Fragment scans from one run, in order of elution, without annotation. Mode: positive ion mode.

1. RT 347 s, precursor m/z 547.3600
128.9535 [45]
140.9983 [14]
163.1710 [14]
192.1573 [18]
213.1410 [16]
248.9643 [14]
367.8499 [18]
371.1613 [22]
395.2128 [14]
465.2939 [100]

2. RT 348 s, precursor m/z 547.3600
465.2024 [54]
487.0543 [38]
488.3809 [26]
489.1807 [17]
503.3622 [16]
511.3947 [18]
520.9269 [26]
528.5754 [68]
529.4683 [100]
530.3687 [63]

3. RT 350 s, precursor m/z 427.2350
165.0696 [25]
166.2027 [15]
269.1010 [51]
315.2214 [19]
345.1091 [62]
367.2792 [17]
368.9404 [44]
383.0796 [38]
409.3080 [100]
418.7430 [14]

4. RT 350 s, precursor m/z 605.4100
118.1221 [44]
128.9537 [100]
147.0801 [59]
164.9202 [58]
243.9929 [40]
289.2491 [49]
309.2413 [33]
440.8290 [30]
486.2090 [47]
547.2249 [46]

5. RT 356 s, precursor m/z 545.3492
186.1418 [21]
205.0343 [17]
251.1580 [13]
297.0383 [25]
392.4672 [11]
490.3920 [14]
491.5379 [24]
503.2560 [11]
527.2043 [75]
528.2148 [100]

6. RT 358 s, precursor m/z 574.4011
275.2460 [3]
319.1073 [4]
331.0481 [2]
375.1712 [100]
379.4428 [3]
431.2343 [76]
436.2916 [3]
453.8699 [4]
455.1865 [4]
487.2954 [22]

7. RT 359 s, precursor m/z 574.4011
419.3972 [3]
431.1911 [30]
451.2975 [8]
452.3830 [14]
455.2166 [3]
487.2892 [100]
514.2310 [3]
555.6886 [5]
556.4308 [11]
557.3225 [6]

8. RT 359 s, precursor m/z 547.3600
465.1828 [11]
475.5485 [12]
487.3143 [28]
488.3529 [17]
489.2510 [18]
511.2953 [16]
528.5051 [21]
529.4454 [100]
530.4050 [44]
538.2853 [11]

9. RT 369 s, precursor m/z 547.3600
411.3235 [12]
432.3456 [8]
486.3152 [11]
487.2479 [100]
488.3863 [51]
493.3570 [9]
528.4793 [15]
529.4405 [78]
530.4525 [32]
538.5242 [11]

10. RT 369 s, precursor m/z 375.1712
263.0469 [46]
319.1095 [100]
375.1720 [60]

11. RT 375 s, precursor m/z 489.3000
376.2022 [8]
377.1595 [12]
431.0540 [2]
432.2703 [34]
433.2210 [100]
445.3693 [4]
453.4430 [2]
471.4009 [10]
472.3545 [17]
481.1315 [3]

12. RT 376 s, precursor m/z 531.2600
253.1232 [79]
371.2928 [22]
437.9227 [22]
449.1584 [26]
471.3013 [33]
473.2881 [54]
495.3458 [22]
512.5726 [34]
513.4058 [100]
514.3456 [21]

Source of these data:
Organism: Homo sapiens
Acquired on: LTQ Velos ETD
Sample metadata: material: blood plasma; method: LC-MS/MS lipidomics positive mode; clinical group: undiagnosed disease network participant (proband or relative)
Study: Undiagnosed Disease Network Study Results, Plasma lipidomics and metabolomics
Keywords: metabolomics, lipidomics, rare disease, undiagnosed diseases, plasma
